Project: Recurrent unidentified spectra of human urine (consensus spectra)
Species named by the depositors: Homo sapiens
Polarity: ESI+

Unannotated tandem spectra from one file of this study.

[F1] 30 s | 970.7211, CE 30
258.897(1.00);122.921(0.71);242.923(0.51);274.871(0.35);190.909(0.26);394.872(0.09);206.883(0.08);326.884(0.07);174.935(0.07);378.898(0.06);106.947(0.05)

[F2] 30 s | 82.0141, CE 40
58.998(1.00);77.009(0.44);56.965(0.30)

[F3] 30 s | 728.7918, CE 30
122.924(1.00);236.904(0.50);304.893(0.46);320.868(0.36);190.911(0.11);258.899(0.11);288.918(0.11);242.925(0.11);252.882(0.09);106.950(0.06);237.905(0.05);174.937(0.04)

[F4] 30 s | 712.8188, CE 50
122.924(1.00);90.976(0.45);106.950(0.29);220.934(0.21);191.076(0.07);236.905(0.06);214.056(0.04)

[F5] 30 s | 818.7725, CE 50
122.924(1.00);106.950(0.11);90.976(0.07);190.911(0.05)

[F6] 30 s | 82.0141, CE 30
58.998(1.00);56.965(0.71);77.009(0.47)

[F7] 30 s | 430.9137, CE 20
226.951(1.00);158.964(0.28);90.976(0.15)

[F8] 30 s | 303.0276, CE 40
218.984(1.00);190.989(0.42);200.973(0.42);233.011(0.31);172.978(0.14);246.947(0.09);256.931(0.09);228.936(0.09);190.005(0.07);188.956(0.07);215.000(0.06);274.942(0.06)

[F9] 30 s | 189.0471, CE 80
119.030(1.00);101.020(0.30);56.965(0.14);137.041(0.14);58.998(0.11);105.004(0.11);77.009(0.09);102.004(0.07);86.993(0.07);83.009(0.05)

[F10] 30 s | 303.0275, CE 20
261.006(1.00);242.995(0.24);233.011(0.18);218.984(0.16);256.931(0.11);274.941(0.11);262.007(0.06);200.973(0.05)

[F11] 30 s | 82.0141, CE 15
56.965(1.00);58.998(0.49);82.014(0.44);77.009(0.25);80.035(0.13);71.029(0.07);79.018(0.07)

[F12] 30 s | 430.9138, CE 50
90.976(1.00);158.964(0.04)

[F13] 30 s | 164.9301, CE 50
62.982(1.00)

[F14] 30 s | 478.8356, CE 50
122.924(1.00);90.976(0.11)

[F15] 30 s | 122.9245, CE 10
100.024(1.00);122.925(0.49);105.003(0.40);82.014(0.28);118.035(0.27);86.993(0.18);104.071(0.11)

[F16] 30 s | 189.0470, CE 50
119.030(1.00);101.020(0.27);137.041(0.13)

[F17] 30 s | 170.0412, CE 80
119.030(1.00);101.020(0.38);58.998(0.21);105.004(0.18);137.041(0.16);86.993(0.15);77.009(0.12);102.004(0.11);83.009(0.08);93.058(0.06);68.982(0.05)

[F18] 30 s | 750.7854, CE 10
462.861(1.00);478.835(0.82);394.873(0.36);258.898(0.25);530.848(0.21);614.810(0.17);410.847(0.16);446.887(0.15);546.822(0.13);122.923(0.12);274.872(0.11);598.836(0.11);326.886(0.10);378.899(0.09)

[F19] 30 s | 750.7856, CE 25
258.898(1.00);242.924(0.51);122.923(0.48);274.872(0.24);190.911(0.23);226.950(0.07);174.937(0.07);394.874(0.06);326.886(0.06)

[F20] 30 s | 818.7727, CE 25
258.898(1.00);242.924(0.59);122.923(0.48);274.872(0.22);190.911(0.22);394.873(0.12);326.886(0.09);378.899(0.09);174.937(0.08);226.950(0.06);106.949(0.04)

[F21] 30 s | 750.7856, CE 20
258.898(1.00);242.924(0.39);394.873(0.34);274.872(0.28);122.923(0.26);326.886(0.19);190.911(0.16);378.899(0.14);410.847(0.10);342.860(0.09);462.861(0.07);226.950(0.05)

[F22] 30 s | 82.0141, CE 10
56.965(1.00);82.014(0.81);58.998(0.34);79.018(0.27);77.009(0.18);80.035(0.12);71.029(0.06)

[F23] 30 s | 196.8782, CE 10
196.878(1.00);80.948(0.01)

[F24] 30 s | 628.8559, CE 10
424.894(1.00);242.925(0.81);492.881(0.44);356.906(0.34);378.900(0.28);288.918(0.19);226.951(0.12);446.887(0.11);425.895(0.09);174.938(0.09);408.919(0.09);560.869(0.07);493.883(0.05);362.926(0.04)

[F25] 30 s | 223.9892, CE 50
162.994(1.00);153.010(0.79);134.999(0.29);190.989(0.13);163.995(0.06);154.010(0.05);105.003(0.05)

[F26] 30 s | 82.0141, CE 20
56.965(1.00);58.998(0.57);77.009(0.40);82.014(0.10);80.035(0.08)

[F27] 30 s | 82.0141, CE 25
56.965(1.00);58.998(0.61);77.009(0.47);80.035(0.09)

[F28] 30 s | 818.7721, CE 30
122.923(1.00);258.898(0.86);242.924(0.71);190.911(0.33);274.872(0.16);174.937(0.14);106.949(0.09);226.950(0.09);206.885(0.05)

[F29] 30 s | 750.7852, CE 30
122.923(1.00);258.898(0.75);242.924(0.52);190.911(0.34);274.872(0.16);174.937(0.12);106.949(0.08);226.950(0.07);206.885(0.05)

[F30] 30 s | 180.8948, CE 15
180.895(1.00);180.992(0.02);181.072(0.01)

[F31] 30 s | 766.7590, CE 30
122.923(1.00);258.898(0.63);190.910(0.36);274.872(0.31);242.924(0.23);206.884(0.12);174.936(0.06);106.949(0.04)

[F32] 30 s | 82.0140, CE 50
58.998(1.00);77.009(0.56);56.965(0.16)

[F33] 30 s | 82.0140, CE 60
58.998(1.00);77.009(0.57);56.965(0.09)

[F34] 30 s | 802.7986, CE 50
122.924(1.00);106.950(0.33);90.976(0.27);158.963(0.13);174.937(0.10);191.076(0.05);190.911(0.04);242.925(0.04)

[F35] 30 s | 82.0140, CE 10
82.014(1.00);79.018(0.29);58.998(0.28);56.965(0.26);77.009(0.12);70.013(0.07);71.029(0.05);80.035(0.02)

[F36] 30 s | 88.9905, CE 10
88.991(1.00);70.980(0.35);77.013(0.05);60.958(0.04);86.018(0.04)

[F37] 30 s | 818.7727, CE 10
462.861(1.00);394.873(0.92);530.848(0.84);546.822(0.76);258.898(0.72);410.847(0.48);478.835(0.47);598.836(0.44);122.923(0.43);274.872(0.39);446.887(0.27);614.810(0.27);682.797(0.25);242.924(0.23)

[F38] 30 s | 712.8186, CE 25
304.894(1.00);288.919(0.40);122.924(0.36);242.925(0.35);236.904(0.28);258.899(0.18);174.937(0.08);106.950(0.07);190.911(0.07);226.951(0.06);305.894(0.05);372.881(0.05);356.906(0.04)

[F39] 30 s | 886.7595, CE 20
258.898(1.00);394.874(0.70);242.924(0.56);122.924(0.39);378.900(0.37);462.861(0.34);326.886(0.27);274.872(0.24);190.911(0.20);446.887(0.18);410.848(0.16);478.835(0.10);342.860(0.10);226.951(0.08)

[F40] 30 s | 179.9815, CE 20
100.025(1.00);179.982(0.58);156.975(0.42);82.014(0.20);118.035(0.14);174.986(0.12);161.980(0.09);105.034(0.08)

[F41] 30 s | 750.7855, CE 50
122.923(1.00);106.949(0.10);90.975(0.06)

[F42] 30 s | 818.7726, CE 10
546.822(1.00);530.848(0.99);682.797(0.88);258.898(0.78);462.860(0.74);122.923(0.69);394.873(0.64);598.836(0.61);666.823(0.47);274.872(0.43);478.835(0.41);614.810(0.39);242.924(0.36);410.847(0.36)

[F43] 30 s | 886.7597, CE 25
258.897(1.00);394.873(0.59);242.923(0.55);122.922(0.35);378.899(0.33);326.885(0.26);462.860(0.25);274.871(0.23);190.910(0.16);446.886(0.14);410.847(0.14);342.859(0.09);310.911(0.08);478.834(0.07)

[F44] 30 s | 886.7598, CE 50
122.923(1.00);242.924(0.16);106.949(0.15);190.910(0.14);174.936(0.11);258.898(0.08);90.975(0.05);158.962(0.05);226.950(0.04)

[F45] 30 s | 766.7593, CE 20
258.898(1.00);274.872(0.70);122.923(0.34);394.873(0.26);190.911(0.23);242.924(0.20);410.847(0.19);342.860(0.16);326.886(0.14);206.884(0.08);378.899(0.05);462.861(0.04);478.835(0.04)

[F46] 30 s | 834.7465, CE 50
122.923(1.00);106.949(0.06);190.910(0.05)

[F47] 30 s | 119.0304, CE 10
119.030(1.00);101.020(0.17);83.009(0.01)

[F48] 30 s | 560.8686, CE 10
424.894(1.00);288.919(0.68);242.925(0.31);356.906(0.16);425.895(0.11);289.919(0.05);226.951(0.05)

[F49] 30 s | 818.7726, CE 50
122.923(1.00);106.949(0.13);190.910(0.12);242.924(0.09);174.936(0.08);258.898(0.05);90.975(0.04)

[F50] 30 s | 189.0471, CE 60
119.030(1.00);101.020(0.24);137.041(0.09);105.004(0.06)

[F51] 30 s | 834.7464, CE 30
122.923(1.00);258.898(0.78);190.910(0.35);274.872(0.33);242.924(0.33);206.884(0.11);174.936(0.07);106.949(0.04)

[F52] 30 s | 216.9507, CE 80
56.965(1.00);84.960(0.68);132.966(0.15);102.970(0.06);114.956(0.06);150.977(0.04)

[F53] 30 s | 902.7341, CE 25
258.898(1.00);274.872(0.52);394.873(0.46);122.923(0.42);242.924(0.30);410.847(0.25);190.910(0.22);326.885(0.20);342.859(0.16);462.861(0.15);378.899(0.14);478.834(0.10);206.884(0.07);446.887(0.05)

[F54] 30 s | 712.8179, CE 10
440.868(1.00);424.893(0.26);304.893(0.24);258.899(0.16);242.925(0.14);576.843(0.14);394.874(0.13);508.856(0.13);378.900(0.12);462.861(0.10);441.869(0.08);446.887(0.07);372.880(0.06);122.924(0.05)

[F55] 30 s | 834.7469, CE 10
478.835(1.00);546.822(0.95);410.847(0.85);274.872(0.77);258.898(0.71);462.861(0.70);394.873(0.62);122.923(0.59);614.810(0.51);562.796(0.36);530.848(0.35);190.910(0.27);682.797(0.21);598.836(0.20)

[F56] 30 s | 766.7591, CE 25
258.898(1.00);122.923(0.60);274.872(0.59);190.911(0.31);242.924(0.27);206.885(0.10);394.873(0.06);326.886(0.05);342.860(0.04)

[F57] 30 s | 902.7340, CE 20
394.873(1.00);258.898(0.97);462.860(0.71);410.847(0.69);478.834(0.66);274.872(0.62);122.923(0.55);342.859(0.30);326.885(0.28);242.924(0.26);190.910(0.25);378.899(0.22);446.886(0.15);546.822(0.12)

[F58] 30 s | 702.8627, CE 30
226.951(1.00);158.964(0.22);90.976(0.11)

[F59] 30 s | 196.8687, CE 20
196.869(1.00);172.953(0.05);154.942(0.02);190.963(0.01)

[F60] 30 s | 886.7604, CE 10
258.898(1.00);122.922(0.85);462.860(0.80);274.872(0.73);598.835(0.69);614.809(0.66);750.784(0.62);478.834(0.45);734.810(0.37);190.910(0.37);242.924(0.36);666.823(0.34);394.873(0.30);682.797(0.24)

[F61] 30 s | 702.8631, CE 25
226.951(1.00);158.964(0.11);362.926(0.10)

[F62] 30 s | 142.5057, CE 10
124.938(1.00)

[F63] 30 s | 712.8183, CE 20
304.893(1.00);242.925(0.34);288.918(0.28);258.899(0.24);122.924(0.16);372.881(0.12);236.904(0.11);440.869(0.10);356.906(0.07);424.894(0.07);305.894(0.05);190.911(0.05);174.937(0.05);226.951(0.04)

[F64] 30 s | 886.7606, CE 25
258.898(1.00);242.924(0.66);122.922(0.39);394.873(0.21);274.872(0.20);190.910(0.18);378.899(0.15);326.885(0.13);226.950(0.08);174.936(0.07);310.911(0.05);462.860(0.05)

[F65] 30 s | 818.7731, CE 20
258.897(1.00);394.873(0.52);242.923(0.40);274.871(0.30);122.922(0.26);378.899(0.24);462.860(0.22);326.885(0.22);410.847(0.14);190.910(0.13);446.886(0.10);342.859(0.08);478.834(0.07);310.911(0.06)

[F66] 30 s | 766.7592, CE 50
122.923(1.00)

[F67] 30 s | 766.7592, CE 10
478.835(1.00);462.861(0.39);494.809(0.33);410.847(0.31);394.873(0.25);546.822(0.24);274.872(0.22);258.898(0.21);614.810(0.13);342.860(0.12);122.923(0.11);630.784(0.10);530.848(0.09);190.910(0.06)

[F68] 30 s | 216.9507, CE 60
84.960(1.00);56.965(0.31);132.966(0.11);102.971(0.09);114.956(0.06);160.961(0.05)

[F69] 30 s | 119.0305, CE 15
119.031(1.00);101.020(0.19);115.970(0.02);83.009(0.02)

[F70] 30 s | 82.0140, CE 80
58.998(1.00);77.008(0.57);56.965(0.14)

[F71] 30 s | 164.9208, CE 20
164.921(1.00);62.982(0.02)

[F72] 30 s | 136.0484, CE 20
136.048(1.00);91.054(0.06);117.991(0.01)

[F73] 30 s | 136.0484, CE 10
136.048(1.00);136.074(0.05);136.001(0.01)

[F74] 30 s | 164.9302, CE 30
62.982(1.00);164.930(0.47)

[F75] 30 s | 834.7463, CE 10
546.821(1.00);614.809(0.70);682.797(0.65);698.771(0.63);274.871(0.58);478.834(0.52);258.897(0.47);562.795(0.44);410.846(0.38);122.921(0.35);530.847(0.32);462.860(0.32);394.872(0.27);750.784(0.25)

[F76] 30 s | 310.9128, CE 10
242.925(1.00);174.937(0.21);106.949(0.18);226.951(0.09)

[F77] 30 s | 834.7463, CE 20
258.897(1.00);274.871(0.71);394.872(0.58);410.846(0.40);122.921(0.31);242.923(0.23);462.860(0.23);326.884(0.22);342.858(0.21);478.834(0.20);190.909(0.14);378.898(0.13);206.883(0.06);446.886(0.05)

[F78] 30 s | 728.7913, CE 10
456.841(1.00);440.866(0.75);592.816(0.41);524.829(0.23);394.872(0.22);508.854(0.21);320.865(0.21);462.860(0.19);576.841(0.18);258.897(0.17);304.891(0.14);478.834(0.13);660.804(0.10);410.846(0.09)

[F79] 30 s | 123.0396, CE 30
105.003(1.00);86.993(0.60);68.982(0.24);100.024(0.22);79.018(0.19);88.023(0.11);56.965(0.09);118.034(0.08);82.014(0.06);95.049(0.04)

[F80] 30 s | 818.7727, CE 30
258.898(1.00);242.924(0.58);122.923(0.48);274.872(0.22);190.910(0.20);394.873(0.11);326.885(0.09);378.899(0.08);174.936(0.07);226.950(0.05);106.949(0.04)

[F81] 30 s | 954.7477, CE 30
258.897(1.00);242.923(0.74);122.922(0.50);394.872(0.27);378.898(0.22);274.871(0.20);190.909(0.18);326.885(0.15);174.935(0.08);226.949(0.07);310.911(0.07);462.860(0.07);446.886(0.06);410.846(0.05)

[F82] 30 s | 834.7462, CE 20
258.898(1.00);274.872(0.74);394.873(0.68);410.847(0.53);122.923(0.42);462.861(0.30);478.835(0.30);190.911(0.24);242.924(0.22);342.860(0.21);326.886(0.21);378.899(0.14);206.885(0.09);426.821(0.05)

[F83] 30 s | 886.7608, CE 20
462.860(1.00);394.872(0.81);258.897(0.51);478.834(0.42);446.886(0.39);122.921(0.38);378.898(0.34);530.847(0.25);410.846(0.24);326.884(0.23);242.923(0.23);274.871(0.19);342.858(0.11);546.821(0.10)

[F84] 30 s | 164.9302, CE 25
164.930(1.00);62.982(0.49)

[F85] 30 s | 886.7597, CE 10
598.835(1.00);462.859(0.99);614.809(0.92);258.897(0.63);478.833(0.61);750.784(0.54);666.823(0.54);122.921(0.52);274.871(0.48);530.847(0.40);734.810(0.36);682.797(0.36);394.872(0.28);446.885(0.23)

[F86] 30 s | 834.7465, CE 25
258.897(1.00);274.872(0.53);122.922(0.53);242.924(0.33);190.910(0.26);394.873(0.12);326.885(0.09);206.884(0.08);342.859(0.06);410.847(0.06);378.899(0.05);174.936(0.04)

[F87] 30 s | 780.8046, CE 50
122.924(1.00);106.950(0.31);90.976(0.29);220.934(0.19);236.905(0.17);288.920(0.08);158.964(0.07);304.895(0.06);174.938(0.06);191.076(0.05)

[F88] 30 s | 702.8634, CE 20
226.951(1.00);362.926(0.49);430.914(0.15);294.939(0.09);158.964(0.08)

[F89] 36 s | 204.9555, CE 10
90.976(1.00);146.080(0.13);128.070(0.12);60.081(0.10);130.122(0.10);100.075(0.08)

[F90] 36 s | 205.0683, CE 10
205.068(1.00);205.154(0.03)

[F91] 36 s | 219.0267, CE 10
219.027(1.00);158.943(0.01);130.087(0.01);82.945(0.01);180.904(0.01);201.037(0.01);159.008(0.01)
